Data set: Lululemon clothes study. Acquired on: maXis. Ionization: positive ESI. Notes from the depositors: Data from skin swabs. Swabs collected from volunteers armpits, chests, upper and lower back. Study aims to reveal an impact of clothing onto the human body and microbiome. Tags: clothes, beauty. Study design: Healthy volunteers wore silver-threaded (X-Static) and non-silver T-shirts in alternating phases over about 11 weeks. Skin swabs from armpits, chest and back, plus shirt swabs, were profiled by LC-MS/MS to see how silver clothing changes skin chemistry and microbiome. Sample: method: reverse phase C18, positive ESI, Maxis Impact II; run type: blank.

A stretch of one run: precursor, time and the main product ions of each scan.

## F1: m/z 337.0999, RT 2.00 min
110.0677:17 147.0521:14 204.0173:16 223.0920:19 224.0836:10 226.0974:19 252.9283:16 257.0656:9 277.0443:12 295.1610:16 316.8860:7 317.1200:9 319.2727:18 321.1258:14 337.1023:100

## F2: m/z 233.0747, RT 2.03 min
97.9599:31 178.9964:24 190.0540:28 191.0767:22 222.9438:22 233.0774:100

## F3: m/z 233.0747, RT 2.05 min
105.0371:12 149.0952:8 151.0420:13 156.0737:16 164.8875:10 174.9693:11 190.0924:14 211.9469:13 213.9929:14 216.1453:17 217.1214:15 233.0769:100

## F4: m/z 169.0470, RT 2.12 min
109.0320:28 109.0632:29 110.0324:22 111.0101:23 111.0437:27 115.9529:23 125.0609:30 126.0271:20 137.0683:20 139.9982:20 151.0201:25 151.0495:28 151.0764:28 152.0669:22 169.0496:100

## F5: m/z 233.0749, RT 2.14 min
165.8993:10 171.1003:15 186.9317:12 191.0107:14 192.0414:21 194.0031:22 197.1138:19 204.0490:26 216.1337:13 226.9581:4 233.0762:100

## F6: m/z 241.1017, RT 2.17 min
116.0900:22 123.1219:19 137.0145:22 137.0658:33 152.0127:26 161.0108:18 171.0116:22 184.0349:5 193.0859:18 197.0577:19 201.1096:18 205.1912:16 207.0668:26 222.0792:19 223.1280:19 241.1039:100

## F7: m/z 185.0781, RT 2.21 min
84.9638:10 102.9736:10 109.0651:16 121.1082:8 125.0799:10 126.0632:8 139.0476:12 140.0474:8 153.0558:16 153.1146:9 154.0624:25 155.0601:8 163.9554:9 164.0166:9 166.0889:10 169.0805:8 174.0642:12 185.0797:100

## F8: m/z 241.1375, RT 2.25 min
95.0430:66 135.0934:100 138.0654:88 141.1691:51 148.0877:68 160.0872:59 164.0753:80 173.1328:63 179.0681:63 181.0563:80 185.9091:85 192.0357:88 196.0804:54 209.1150:54 223.0893:54 224.0958:78 225.1882:59 235.0207:71

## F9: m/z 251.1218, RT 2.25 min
139.0383:30 150.0378:68 157.1154:52 178.9989:56 203.9124:100 207.0497:32 216.9395:64 217.1038:46 221.1246:68 221.9427:38 230.0436:46 234.9483:46

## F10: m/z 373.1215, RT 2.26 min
139.1463:14 213.1111:10 219.0565:11 223.0954:15 243.0784:18 256.8394:13 257.1171:14 266.9456:15 297.0874:10 311.2010:11 321.1726:18 327.1425:13 334.9872:16 336.0597:9 355.3304:9 357.0857:11 371.2413:14 373.1218:100

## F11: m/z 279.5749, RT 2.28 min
85.0134:22 137.0238:23 153.0531:29 185.0828:34 186.0884:23 194.0612:21 212.1064:20 221.0683:27 223.0578:39 225.0389:23 244.0419:25 255.0248:24 256.2779:23 259.0684:28 260.0729:20 261.0663:20 268.0711:100 277.0741:54

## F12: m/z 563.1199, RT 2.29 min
133.0527:27 150.9735:28 170.9986:33 183.1606:28 201.0021:28 207.0181:26 219.0182:46 223.0596:26 298.0321:32 309.0652:27 313.0632:32 315.0492:27 385.1637:28 427.1136:27 498.1518:35 517.1216:84 531.1380:28 563.1255:100

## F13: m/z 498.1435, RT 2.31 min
133.0519:29 185.0808:100 186.0870:26 194.0473:15 195.0612:34 209.0844:18 223.0537:28 227.0956:28 239.1112:16 251.1285:35 263.0921:18 281.1017:21 283.1464:29 311.1132:19 317.0637:16 317.1204:18 338.1109:16 347.1291:25

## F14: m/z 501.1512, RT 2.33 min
186.0830:64 189.1052:70 215.0196:75 237.0187:68 244.0326:75 245.0821:68 257.1299:70 263.1297:64 267.1767:59 268.1183:61 269.1922:64 281.1416:77 282.1394:59 283.1559:100 331.1021:77 391.1786:61 417.0612:59 485.1273:75

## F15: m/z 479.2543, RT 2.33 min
97.0298:17 179.0443:19 214.0453:22 233.0740:17 240.1223:19 251.1249:100 252.1208:19 261.0792:19 264.2097:17 265.1299:20 283.1573:20 311.0781:18 339.0820:21 339.9737:25 363.1095:20 401.1074:19 415.0505:27 477.1592:17

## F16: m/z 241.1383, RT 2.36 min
141.0934:17 158.1153:18 160.9854:20 161.0966:14 163.1124:15 174.9350:14 180.0474:20 180.1089:16 183.0797:15 187.0785:21 205.0770:14 217.0420:15 221.0682:19 223.0625:15 223.1298:23 224.0659:16 239.0925:16 241.1397:100

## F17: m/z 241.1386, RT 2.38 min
111.0709:18 121.0251:28 131.0892:16 145.0524:16 151.0445:13 163.0719:12 176.0749:14 177.0063:16 181.0672:24 183.1002:17 189.1299:20 205.1229:22 220.0806:20 221.0596:50 223.1282:13 235.1003:21 239.0362:17 241.1406:100

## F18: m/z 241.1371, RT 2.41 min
147.1129:72 151.0715:61 163.1076:53 164.0781:75 165.0898:89 183.0895:83 183.1366:61 208.0914:100 222.1151:39 223.0956:64 223.1313:83

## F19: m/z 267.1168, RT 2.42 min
91.0552:20 111.0729:22 117.1114:21 121.0644:15 163.1124:19 179.0308:14 190.0373:13 207.0954:13 209.1178:10 213.0412:9 241.0766:18 245.1068:12 249.0793:13 249.1170:16 249.1443:16 251.0160:12 251.1927:10 267.1201:100

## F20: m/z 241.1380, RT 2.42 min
107.0467:19 121.1016:18 142.9731:23 143.1017:24 163.0742:21 169.0639:28 178.0807:27 183.0177:27 199.0559:20 203.0004:16 206.1078:15 207.0667:17 213.8179:8 215.0807:20 224.1285:23 225.1105:13 241.1397:100

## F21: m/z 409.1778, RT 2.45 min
176.0799:9 182.0921:9 207.0925:11 209.0748:9 217.1388:10 223.1041:9 225.1164:13 231.0624:9 241.1353:8 251.0980:12 267.0365:9 268.1063:9 269.9243:8 277.0013:8 314.8474:9 364.1838:9 393.1106:8 409.1835:100

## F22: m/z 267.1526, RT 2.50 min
101.0609:97 133.0275:33 153.0581:83 159.0785:81 175.0748:72 191.1015:92 200.0914:83 204.0774:81 209.1152:92 221.0862:56 231.1081:67 234.1120:67 245.0479:58 249.0450:58 249.1141:100 250.1179:75 250.9437:69

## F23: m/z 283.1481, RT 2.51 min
95.0489:7 97.0650:6 128.9839:7 151.0485:5 153.0531:6 155.0577:7 165.1126:6 175.0773:6 195.0695:6 214.1443:7 225.1076:5 241.2220:8 245.8995:7 247.2441:6 256.9382:6 265.1378:9 266.1424:13 283.1508:100

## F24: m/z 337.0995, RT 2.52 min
119.0808:40 127.1629:40 157.0978:50 166.0864:44 167.0837:52 170.8553:40 181.0516:71 231.1079:52 233.0708:85 237.0296:46 237.1289:62 243.1373:44 287.1117:56 297.1525:42 298.0908:100 305.1528:56 328.0867:46 335.2167:58

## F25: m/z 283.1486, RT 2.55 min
95.0470:13 125.0987:19 138.8294:11 165.0718:13 183.1391:12 188.0524:13 201.1266:14 206.0680:14 219.0890:16 224.0393:13 231.0960:11 249.0262:11 251.0854:14 255.0330:13 260.0909:14 265.1407:18 266.1491:13 283.1514:100

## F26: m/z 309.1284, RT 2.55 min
134.8437:6 144.1018:8 163.0719:7 181.0406:11 213.0908:8 215.1423:10 216.0985:7 217.0745:8 237.0770:13 247.1316:8 251.0889:7 271.1202:10 288.0913:10 299.9399:9 307.1497:8 309.1326:100

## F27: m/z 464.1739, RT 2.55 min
91.0477:38 111.0415:35 144.0564:37 160.1125:33 229.1224:57 240.0977:32 249.1173:33 249.1425:31 265.0910:31 265.1460:100 266.1487:31 277.0912:32 282.0091:29 283.1259:31 286.0938:29 363.1058:34 373.1047:33 400.1071:33

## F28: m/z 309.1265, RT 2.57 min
100.1101:79 107.0839:95 158.9956:77 178.9909:64 181.0453:74 182.0546:67 211.1677:67 214.0366:100 215.0225:67 228.1837:74 234.9811:67 248.1438:82 248.9569:92 253.0427:69 259.0911:82 276.9585:77 278.9506:67 282.0625:69

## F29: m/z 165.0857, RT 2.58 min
84.9638:13 105.0269:14 121.0645:11 124.0673:15 142.9851:15 144.0635:17 149.0831:13 163.0210:13 165.0891:100

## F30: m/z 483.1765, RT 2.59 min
115.0431:4 127.0395:4 137.0611:5 225.1046:4 236.0018:4 239.1296:5 250.0774:4 253.1029:4 261.1112:4 263.0359:4 291.8996:4 295.0930:5 298.1696:4 364.1233:4 367.0985:5 480.1841:5 481.1963:5 483.1821:100

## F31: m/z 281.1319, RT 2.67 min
151.0348:21 167.0659:20 170.9805:11 182.0762:15 191.1346:18 193.0390:16 203.0802:15 209.0087:12 211.0839:16 219.0302:13 233.0650:13 249.0608:14 262.0552:15 263.0858:31 265.1397:26 270.0458:21 279.1237:19 281.1352:100

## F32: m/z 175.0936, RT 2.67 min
83.0855:41 111.0836:14 113.0950:16 123.0358:7 129.0949:19 129.8313:16 130.0992:16 139.0807:15 147.0573:20 156.9707:20 157.0857:36 158.9731:12 159.1037:16 175.0972:100

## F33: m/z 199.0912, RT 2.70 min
119.0895:12 124.0472:7 153.0950:8 154.0921:9 159.0658:15 161.0436:10 161.8305:9 169.0096:6 181.0885:15 182.0760:11 183.0662:8 189.0859:8 194.9999:13 199.0935:100

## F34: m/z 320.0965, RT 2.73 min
99.0331:43 135.0056:39 143.1012:51 152.0521:43 167.0746:48 174.9641:46 191.1097:48 194.0751:46 201.0955:48 206.0880:49 243.1716:43 249.1150:54 249.1833:41 271.0939:46 277.0779:64 287.0815:56 311.1108:100 313.0341:43

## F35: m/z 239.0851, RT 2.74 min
109.0652:33 112.0511:54 153.0901:53 157.1054:39 163.0736:89 164.0626:58 174.0302:37 176.1171:44 179.0976:25 180.0396:39 190.0897:33 202.0851:40 205.1257:44 220.0569:35 220.1101:100 221.1158:49 223.0954:49

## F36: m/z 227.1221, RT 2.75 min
99.0430:16 100.0444:15 135.1190:10 137.1009:15 156.9932:15 175.1038:13 176.1014:14 181.0324:14 191.9890:19 208.1402:11 209.0865:9 209.1192:16 209.1608:39 210.0898:11 219.0361:12 227.1236:100

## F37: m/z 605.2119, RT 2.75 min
167.0685:8 181.0507:7 297.0430:8 299.1370:8 319.0173:6 319.1418:6 323.1710:6 365.1656:7 382.0670:7 423.0720:8 452.2076:8 454.7733:6 455.1131:7 585.1388:6 602.2308:8 602.7085:18 603.3871:7 605.2209:100

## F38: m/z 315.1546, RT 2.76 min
119.0853:23 129.0565:26 149.0594:48 182.0709:18 211.0750:50 212.0777:20 223.0759:28 225.0920:45 237.0884:25 248.0875:23 270.1538:21 273.0190:18 279.1383:100 280.1418:46 281.1417:21 297.1531:25 305.0944:18 313.1625:21

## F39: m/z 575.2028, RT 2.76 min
128.0697:16 161.0565:20 181.0509:29 190.0788:22 203.0319:19 213.0706:18 235.0591:25 254.0672:27 263.0717:23 303.0695:18 325.0943:16 333.1239:16 337.1151:16 380.1698:18 398.0623:21 438.1361:19 572.7238:18 575.2081:100

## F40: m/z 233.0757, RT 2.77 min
79.0531:27 85.0629:28 141.0698:28 151.0762:24 167.0322:25 173.0830:24 174.9693:14 184.0754:33 187.0758:17 191.9695:28 205.9450:23 207.0496:27 213.9258:16 215.0662:26 217.1077:32 217.1506:17 218.1084:9 233.0797:100

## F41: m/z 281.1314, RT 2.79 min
104.9901:74 111.0415:79 113.0652:67 130.0696:100 139.0289:62 155.0999:62 159.0784:100 175.0720:69 209.0776:64 222.0732:64 225.1136:69 226.1127:95 229.1262:76 233.0952:62 245.8933:64 256.9733:69 264.1611:76 265.1754:62

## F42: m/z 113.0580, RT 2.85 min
113.0144:23 113.0590:100

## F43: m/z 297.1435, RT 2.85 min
99.0806:46 181.1126:60 199.0700:69 205.1027:50 210.0636:54 223.1488:67 225.0897:38 237.0875:44 241.0365:48 260.0889:77 261.9937:50 264.1190:42 267.0919:98 275.1055:50 276.0345:46 279.1360:100 280.1349:50 295.1515:81

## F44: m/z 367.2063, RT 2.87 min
101.0608:39 112.0763:27 130.0582:27 162.0967:28 173.9959:25 181.0499:26 187.1221:26 217.0538:40 218.1288:95 236.1420:100 237.1416:45 249.1108:30 287.0915:25 347.1195:33 358.1438:34 365.1454:25 365.1859:29 367.2071:96

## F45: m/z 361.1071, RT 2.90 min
85.0262:15 162.0647:15 169.0716:9 181.0489:100 182.0509:12 183.0500:13 183.0896:9 189.0804:9 200.0630:8 219.0003:9 249.1076:8 284.0591:9 311.0954:11 314.0882:11 325.0916:12 328.1803:9 343.1012:17 344.1013:11

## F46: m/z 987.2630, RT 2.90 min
213.0527:24 255.0518:22 285.0737:17 337.0787:17 359.1053:22 365.0737:19 375.1535:20 407.1843:24 411.1118:19 448.1420:20 465.0994:24 467.0858:19 490.1357:18 505.0258:21 505.0829:19 505.1304:100 533.1865:21 624.2161:21

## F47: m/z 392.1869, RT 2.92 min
141.0226:11 163.0795:13 181.0511:11 190.1391:14 209.0806:12 221.1129:12 243.1375:12 251.0762:12 251.1267:10 260.1519:100 261.1526:23 265.1072:12 311.1344:11 323.0778:15 325.1537:10 357.1724:11 375.0305:11 392.1905:57

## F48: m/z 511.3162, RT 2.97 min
137.0611:3 150.9588:4 165.0845:4 181.0483:15 189.0915:3 197.0801:6 238.1206:3 253.0427:5 267.0643:5 267.1570:100 268.1603:18 283.0918:4 367.0248:4 417.1059:4 432.2282:4 463.1992:4 493.1963:4 509.2667:5

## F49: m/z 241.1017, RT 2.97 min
93.0635:77 121.1039:56 133.0665:38 139.0594:58 139.1393:46 147.1152:44 149.0928:54 181.0805:67 191.0739:37 203.0772:69 205.0850:96 213.0762:40 215.1305:42 223.0924:100 224.9374:37 225.1136:37 225.1525:38 227.1290:60

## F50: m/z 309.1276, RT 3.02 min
95.0895:12 98.9735:12 105.0308:9 169.0353:16 181.0240:12 181.0829:11 183.0580:10 189.0392:10 211.1645:11 214.0799:9 272.1076:12 281.1063:11 287.0304:10 289.0922:10 299.0984:9 307.1340:10 307.1534:17 309.1300:100

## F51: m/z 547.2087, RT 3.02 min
115.9590:23 209.0498:22 234.0902:32 265.1003:28 267.0428:31 267.1627:24 283.1233:25 285.1312:100 295.1610:22 303.0792:33 309.1382:25 319.1481:23 327.1203:22 340.1237:25 412.1136:29 481.1781:26 544.1541:33 547.2121:59

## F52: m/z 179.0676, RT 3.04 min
151.0491:38 153.1268:23 161.0611:28 176.0191:24 179.0681:100

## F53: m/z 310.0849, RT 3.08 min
105.0677:49 126.9654:51 145.0524:100 173.0551:53 181.0859:53 189.0175:58 193.0831:54 204.0944:53 223.0626:66 246.1029:61 247.0971:51 252.1249:53 264.1108:75 275.0660:56 281.1000:81 291.1070:100 291.1303:59 308.1555:51

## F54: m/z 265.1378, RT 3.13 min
91.0438:7 107.0859:5 109.0672:5 125.0162:6 155.1048:5 156.0686:8 167.0708:5 172.0548:6 179.0788:7 209.1168:11 210.0538:9 217.0860:5 227.0569:7 231.1412:6 247.0657:5 249.1490:13 249.1862:7 265.1412:100

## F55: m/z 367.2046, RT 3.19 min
123.1174:64 153.0925:75 169.0976:62 175.0720:60 181.0831:51 185.0764:55 207.0610:51 222.1177:53 225.1255:62 250.8835:70 266.1554:72 291.1548:55 309.1526:62 317.0493:53 327.0378:57 349.2029:100 351.1233:57 365.1898:91

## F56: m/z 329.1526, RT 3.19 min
85.0665:5 114.0902:6 143.8817:5 149.0594:6 161.0940:6 183.0795:10 211.0754:7 223.0444:5 237.0244:5 250.1709:5 253.0864:5 283.1602:5 296.1899:5 305.0969:6 311.1263:8 317.1058:6 327.1204:6 329.1562:100

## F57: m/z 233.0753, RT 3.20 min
157.1026:61 175.0876:57 194.0665:39 199.1597:45 200.0516:76 207.0608:49 213.0904:25 214.0654:63 215.9986:43 223.0861:82 226.1304:100

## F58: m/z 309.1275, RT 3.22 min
121.0928:10 152.0690:13 155.0848:8 165.0459:7 165.0996:7 209.0227:7 209.1235:19 211.0732:7 230.0614:8 230.1007:8 233.0341:10 249.0949:7 263.0001:8 291.1376:10 293.1629:11 307.1115:12 307.1567:13 309.1291:100

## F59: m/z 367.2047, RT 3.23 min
107.0508:45 149.0940:43 169.0016:46 181.0454:36 207.1153:53 209.1465:43 223.1367:53 223.1694:34 235.1243:34 287.0811:42 297.1969:46 310.0493:41 331.1524:43 349.1257:38 350.1941:39 356.0924:49 365.1523:61 365.1933:100

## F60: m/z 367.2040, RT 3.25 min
98.9736:38 165.0921:30 167.1043:32 203.1423:26 205.0342:41 224.1614:30 228.0963:27 233.0556:27 253.0743:26 257.0594:33 267.0854:33 271.0248:43 284.0793:41 288.0471:38 349.1914:26 365.1324:43 365.1590:29 365.1924:100

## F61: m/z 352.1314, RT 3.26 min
107.0880:36 133.0550:47 167.0862:41 169.0898:36 181.1126:49 195.1000:39 207.0495:39 214.0383:53 219.1389:36 267.1017:36 293.1768:54 297.8326:100 305.0916:36 330.8664:51 333.1910:41 333.2051:41 335.2169:39 350.2176:36

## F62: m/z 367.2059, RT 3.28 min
134.0699:14 157.0877:11 178.1418:11 190.0537:14 195.1045:13 254.1175:11 255.1026:13 257.0688:13 272.0814:12 286.3493:12 291.1309:11 319.2763:14 349.1689:18 349.1981:19 351.2275:11 365.1396:17 365.1927:19 367.2110:100

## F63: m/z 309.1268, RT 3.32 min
95.0818:57 147.1177:55 148.1045:59 151.0394:100 177.1570:61 181.0562:55 192.9805:59 209.1568:78 227.1467:59 232.0745:65 257.9988:63 266.0902:63 277.0576:74 277.1139:63 295.0516:59 307.1505:100 307.1876:55 307.2190:61

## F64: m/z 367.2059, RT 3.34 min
125.0606:10 190.0949:9 199.0951:13 211.0314:10 221.1102:10 229.0868:10 236.0536:11 251.1262:26 252.1295:16 274.0822:10 291.1512:13 297.0630:10 307.1701:10 317.1342:10 349.1987:27 365.1366:14 365.1930:41 367.2090:100

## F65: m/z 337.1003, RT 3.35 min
145.0954:21 175.0745:18 180.0821:20 186.0556:18 198.0596:24 248.9912:20 249.0792:26 251.1189:17 253.0551:20 267.0559:29 278.0994:17 281.1297:21 303.1937:24 319.1198:23 324.0050:19 326.1136:24 335.1818:27 337.1052:100

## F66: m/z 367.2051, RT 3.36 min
110.9784:8 123.0312:10 181.0468:14 223.0862:8 234.1208:9 244.0385:8 250.1490:8 250.8393:9 251.1239:42 252.1120:8 266.1487:8 293.1401:16 309.1648:10 349.2004:10 365.1404:15 365.1949:43 365.2235:13 367.2102:100

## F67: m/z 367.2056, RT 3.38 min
169.1233:9 223.0771:8 235.1059:16 238.0925:10 249.0759:14 249.1577:7 251.1247:28 252.1326:10 265.1372:9 265.1632:8 284.2032:9 289.0854:8 309.1651:17 319.0663:8 331.1885:9 348.1895:9 365.1906:30 367.2088:100

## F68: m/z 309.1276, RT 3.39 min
96.0513:9 101.9475:11 135.0493:11 143.1087:8 153.0923:10 165.1238:9 176.1432:11 177.0695:10 179.1452:10 201.9772:10 216.0454:7 224.1015:8 262.1223:10 267.1957:7 273.1828:8 287.9860:10 291.1511:7 309.1299:100

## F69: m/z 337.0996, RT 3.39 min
95.0507:12 141.0909:13 181.0400:13 193.0735:16 205.1224:17 206.1190:13 219.0768:17 221.0612:13 221.0837:19 227.0686:14 229.0415:13 267.1632:12 304.1097:13 317.1731:12 326.0945:13 331.1088:17 335.1829:12 337.1020:100

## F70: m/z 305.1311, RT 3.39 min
111.0455:15 113.0592:31 137.0586:18 153.0849:17 177.0960:18 179.0679:17 185.0816:21 209.1176:19 213.1282:16 220.0624:18 225.0923:16 227.1557:19 254.2761:21 261.1109:14 271.0836:16 279.0998:16 290.0308:16 305.1345:100

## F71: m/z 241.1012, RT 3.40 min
95.0934:25 106.0394:18 111.0812:21 139.1062:14 163.1021:16 171.1207:12 177.1278:10 177.1570:15 190.0426:23 194.0609:18 207.1353:12 215.0630:14 220.0844:14 222.1174:12 222.9463:15 224.9310:13 229.1078:18 241.1039:100

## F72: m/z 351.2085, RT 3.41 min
185.1223:15 193.0911:15 209.0658:19 233.1131:16 235.0875:31 251.1294:18 262.0965:14 265.1035:16 267.1274:15 276.9050:20 291.1273:16 319.1943:19 331.0871:15 333.1930:31 335.1798:17 349.1581:16 349.2088:24 351.2132:100

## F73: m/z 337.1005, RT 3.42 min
99.0805:20 119.0872:19 139.0780:20 165.0254:15 167.0629:21 167.1067:14 185.0789:13 197.1245:14 235.1028:13 244.0601:19 303.0965:14 316.1100:18 327.1923:16 329.0645:15 335.0595:17 335.1397:15 335.1875:48 337.1053:100

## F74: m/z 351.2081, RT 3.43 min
143.0876:32 163.1135:38 179.0443:29 201.0588:43 203.1084:30 207.0984:33 209.1008:36 235.0938:100 293.1629:31 296.1409:29 307.1183:30 313.2068:31 317.1772:30 333.2047:40 334.2129:31 335.2133:33 348.1855:29 349.1560:37
